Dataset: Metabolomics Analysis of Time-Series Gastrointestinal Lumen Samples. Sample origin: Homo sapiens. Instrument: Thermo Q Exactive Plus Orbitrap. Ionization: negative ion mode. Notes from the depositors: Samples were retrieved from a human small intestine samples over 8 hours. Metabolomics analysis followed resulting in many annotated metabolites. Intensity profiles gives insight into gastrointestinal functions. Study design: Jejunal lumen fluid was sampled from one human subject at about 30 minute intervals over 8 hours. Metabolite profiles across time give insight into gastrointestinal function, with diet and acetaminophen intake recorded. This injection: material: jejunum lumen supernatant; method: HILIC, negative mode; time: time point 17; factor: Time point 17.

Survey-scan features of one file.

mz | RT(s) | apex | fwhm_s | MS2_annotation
89.019 | 252 | 1.1e6 | 3 |
115.019 | 253 | 1.7e6 | 2 |
89.007 | 253 | 1.6e6 | 7 |
89.039 | 253 | 1.3e6 | 2 |
115.019 | 254 | 1.7e6 | 2 |
89.038 | 254 | 1.6e6 | 2 |
91.002 | 254 | 9.3e5 | 2 |
89.023 | 256 | 1.5e8 | 5 |
91.027 | 256 | 9.6e5 | 2 |
115.019 | 257 | 1.7e6 | 3 |
89.023 | 259 | 1.3e8 | 1 |
239.076 | 260 | 9.3e5 | 7 |
89.023 | 260 | 1.2e8 | 3 |
91.002 | 261 | 1.0e6 | 11 |
482.293 | 262 | 4.8e6 | 7 |
89.038 | 263 | 1.1e6 | 6 |
89.019 | 263 | 8.5e5 | 2 |
100.932 | 264 | 1.4e6 | 2 |
89.023 | 265 | 1.0e8 | 3 |
115.019 | 265 | 1.7e6 | 2 |
100.932 | 266 | 1.3e6 | 8 |
89.008 | 268 | 1.0e6 | 3 |
89.023 | 269 | 9.1e7 | 2 |
195.051 | 270 | 8.3e6 | 4 | C7H7N4O3-
448.305 | 271 | 3.6e6 | 8 | C26H42NO5-
89.023 | 272 | 8.4e7 | 2 |
80.915 | 272 | 6.8e6 | 2 |
91.002 | 273 | 9.8e5 | 17 |
78.917 | 273 | 9.7e6 | 2 |
303.680 | 274 | 7.4e5 | 6 |
89.023 | 274 | 6.7e7 | 2 |
80.915 | 275 | 1.4e7 | 3 |
78.917 | 275 | 1.3e7 | 4 |
224.762 | 275 | 1.1e6 | 7 |
160.841 | 275 | 9.0e5 | 3 |
222.764 | 275 | 1.4e6 | 7 |
115.019 | 276 | 1.1e6 | 2 |
256.966 | 276 | 9.9e5 | 4 |
89.023 | 277 | 7.2e7 | 8 |
482.293 | 278 | 3.6e6 | 3 |
100.932 | 280 | 1.0e6 | 5 |
89.023 | 281 | 6.4e7 | 3 |
115.019 | 281 | 1.8e6 | 5 |
91.002 | 282 | 8.9e5 | 3 |
89.023 | 283 | 5.9e7 | 1 |
201.037 | 283 | 1.2e6 | 7 |
115.019 | 283 | 1.9e6 | 4 |
132.866 | 283 | 8.6e5 | 3 |
100.932 | 284 | 1.0e6 | 2 |
89.023 | 285 | 4.9e7 | 1 |
91.002 | 285 | 9.0e5 | 2 |
132.866 | 285 | 7.9e5 | 3 |
91.002 | 285 | 8.2e5 | 2 |
100.932 | 286 | 7.7e5 | 2 |
89.023 | 286 | 3.4e7 | 3 |
112.076 | 286 | 1.2e6 | 2 |
91.002 | 289 | 1.0e6 | 4 |
448.305 | 291 | 1.7e8 | 12 | C26H42NO5-
897.619 | 291 | 2.2e6 | 8 |
112.076 | 291 | 1.8e6 | 5 |
91.002 | 292 | 9.0e5 | 1 |
89.023 | 293 | 1.8e7 | 1 |
91.002 | 293 | 8.9e5 | 1 |
112.078 | 294 | 8.4e5 | 7 |
112.076 | 294 | 1.7e6 | 7 |
91.002 | 294 | 8.8e5 | 1 |
89.023 | 295 | 1.9e7 | 4 |
91.002 | 299 | 1.0e6 | 3 |
115.019 | 301 | 1.1e6 | 2 |
89.023 | 301 | 2.9e7 | 1 |
89.023 | 302 | 3.0e7 | 3 |
132.866 | 303 | 7.6e5 | 4 |
115.019 | 303 | 1.4e6 | 2 |
90.026 | 303 | 1.0e6 | 5 |
132.866 | 305 | 8.1e5 | 2 |
115.019 | 306 | 1.5e6 | 4 |
91.002 | 306 | 9.0e5 | 2 |
89.023 | 307 | 2.6e7 | 2 |
112.050 | 307 | 3.7e6 | 3 |
115.069 | 308 | 1.2e6 | 1 |
90.026 | 308 | 8.1e5 | 1 |
254.622 | 308 | 1.2e6 | 3 |
89.023 | 308 | 2.6e7 | 2 |
115.019 | 308 | 1.6e6 | 2 |
510.251 | 308 | 1.4e6 | 4 | C26H40NO7S-
506.347 | 308 | 1.9e6 | 4 |
89.023 | 309 | 2.5e7 | 1 |
115.019 | 310 | 1.5e6 | 1 |
91.002 | 310 | 9.4e5 | 7 |
89.023 | 311 | 2.4e7 | 2 |
115.019 | 311 | 1.4e6 | 2 |
89.023 | 313 | 2.4e7 | 1 |
496.272 | 313 | 4.6e6 | 2 |
115.019 | 313 | 1.4e6 | 4 |
89.023 | 314 | 2.4e7 | 2 |
132.866 | 314 | 7.7e5 | 5 |
115.019 | 317 | 1.3e6 | 3 |
512.267 | 319 | 1.2e7 | 3 | C26H43NO7S [M-H]-
255.630 | 319 | 2.1e6 | 3 |
115.019 | 319 | 9.8e5 | 1 |
498.288 | 321 | 3.5e6 | 4 |
89.023 | 322 | 2.1e7 | 7 |
194.102 | 322 | 9.8e5 | 3 |
91.002 | 322 | 9.3e5 | 8 |
89.023 | 323 | 1.9e7 | 3 |
512.303 | 323 | 1.2e6 | 4 |
91.002 | 324 | 8.3e5 | 2 |
115.019 | 325 | 1.1e6 | 2 |
89.023 | 327 | 1.7e7 | 3 |
89.023 | 328 | 1.7e7 | 3 |
115.019 | 328 | 1.0e6 | 1 |
566.345 | 328 | 7.7e5 | 2 | LPC 18:1, C26H52NO7P [M+HCOO]-
564.329 | 330 | 1.3e6 | 2 | C26H50NO7P [M+HCOO]-
91.002 | 330 | 9.7e5 | 3 |
498.253 | 331 | 1.4e6 | 3 |
498.084 | 332 | 8.9e5 | 3 |
124.575 | 332 | 1.1e6 | 4 |
498.287 | 332 | 2.0e8 | 4 |
124.572 | 332 | 2.1e6 | 4 |
498.502 | 332 | 7.2e5 | 2 |
568.360 | 334 | 1.5e6 | 2 |
566.344 | 335 | 2.0e6 | 2 | LPC 18:1, C26H52NO7P [M+HCOO]-
91.002 | 335 | 1.0e6 | 8 |
554.344 | 335 | 1.0e6 | 2 |
89.023 | 336 | 1.2e7 | 2 |
564.329 | 336 | 8.2e5 | 2 | LPC 18:2, C26H50NO7P [M+HCOO]-
540.329 | 337 | 2.0e7 | 2 |
538.313 | 339 | 1.0e6 | 3 |
556.329 | 339 | 1.4e7 | 3 |
279.613 | 340 | 8.1e6 | 2 |
89.023 | 340 | 1.1e7 | 3 |
132.866 | 340 | 7.4e5 | 6 |
197.067 | 341 | 2.9e6 | 3 | 5-Acetylamino-6-amino-3-methyluracil, C7H10N4O3 [M-H]-
115.019 | 341 | 7.7e5 | 4 |
89.023 | 343 | 1.2e7 | 6 |
277.155 | 343 | 1.3e6 | 3 |
462.285 | 344 | 1.7e6 | 4 | C26H40NO6-
554.314 | 344 | 2.7e6 | 2 |
194.044 | 345 | 1.6e6 | 3 | C9H8NO4-
277.155 | 347 | 1.9e6 | 3 |
280.621 | 348 | 7.3e6 | 2 |
562.250 | 348 | 2.1e6 | 2 |
279.613 | 348 | 1.2e6 | 2 |
114.029 | 349 | 8.9e5 | 3 |
157.035 | 349 | 1.2e7 | 3 |
464.277 | 352 | 1.1e6 | 2 |
89.023 | 352 | 1.1e7 | 8 |
342.239 | 356 | 8.3e5 | 3 | C17H32N3O4-
89.023 | 356 | 1.2e7 | 3 |
209.065 | 356 | 2.5e6 | 3 |
253.092 | 356 | 1.1e6 | 4 |
89.023 | 357 | 1.1e7 | 3 |
199.037 | 357 | 2.3e6 | 4 |
355.166 | 357 | 1.0e6 | 2 |
91.002 | 358 | 8.6e5 | 9 |
142.024 | 358 | 8.1e5 | 2 |
464.300 | 359 | 1.6e6 | 3 |
89.023 | 359 | 9.1e6 | 3 |
185.030 | 360 | 4.4e6 | 11 |
228.036 | 360 | 3.0e6 | 11 | C6H6N5O5-
142.024 | 360 | 1.1e6 | 10 |
512.267 | 361 | 8.4e5 | 2 |
263.103 | 362 | 1.0e6 | 3 |
132.866 | 362 | 7.3e5 | 21 |
526.246 | 363 | 1.1e6 | 2 | C26H40NO8S-
89.023 | 364 | 8.8e6 | 6 |
89.023 | 364 | 8.4e6 | 2 |
91.002 | 364 | 9.1e5 | 3 |
132.866 | 366 | 7.4e5 | 10 |
181.035 | 366 | 3.2e6 | 3 |
180.051 | 367 | 9.4e5 | 2 | C6H6N5O2-
91.002 | 367 | 8.3e5 | 2 |
91.002 | 368 | 8.4e5 | 3 |
528.298 | 369 | 1.2e6 | 2 |
89.023 | 369 | 8.4e6 | 3 |
514.283 | 370 | 1.7e6 | 2 |
89.023 | 371 | 7.5e6 | 4 |
493.243 | 372 | 1.3e6 | 2 |
243.170 | 372 | 3.6e6 | 4 |
231.930 | 373 | 9.9e5 | 38 |
227.103 | 373 | 1.5e6 | 2 | C10H15N2O4-
91.002 | 373 | 9.5e5 | 3 |
116.075 | 375 | 2.7e6 | 3 |
464.300 | 375 | 2.5e8 | 3 |
116.326 | 375 | 7.9e5 | 3 |
116.077 | 376 | 2.4e6 | 3 |
116.078 | 376 | 1.2e6 | 2 |
89.023 | 376 | 2.0e6 | 2 |
517.280 | 377 | 1.7e6 | 2 |
514.282 | 377 | 1.4e8 | 2 |
128.570 | 377 | 1.5e6 | 2 |
91.002 | 377 | 9.5e5 | 4 |
128.573 | 377 | 7.9e5 | 2 |
91.002 | 379 | 9.3e5 | 3 |
89.023 | 380 | 4.1e6 | 3 |
89.023 | 381 | 4.5e6 | 2 |
528.262 | 382 | 4.8e6 | 3 |
287.611 | 385 | 8.2e5 | 3 |
89.023 | 385 | 5.5e6 | 2 |
288.618 | 388 | 1.3e6 | 2 |
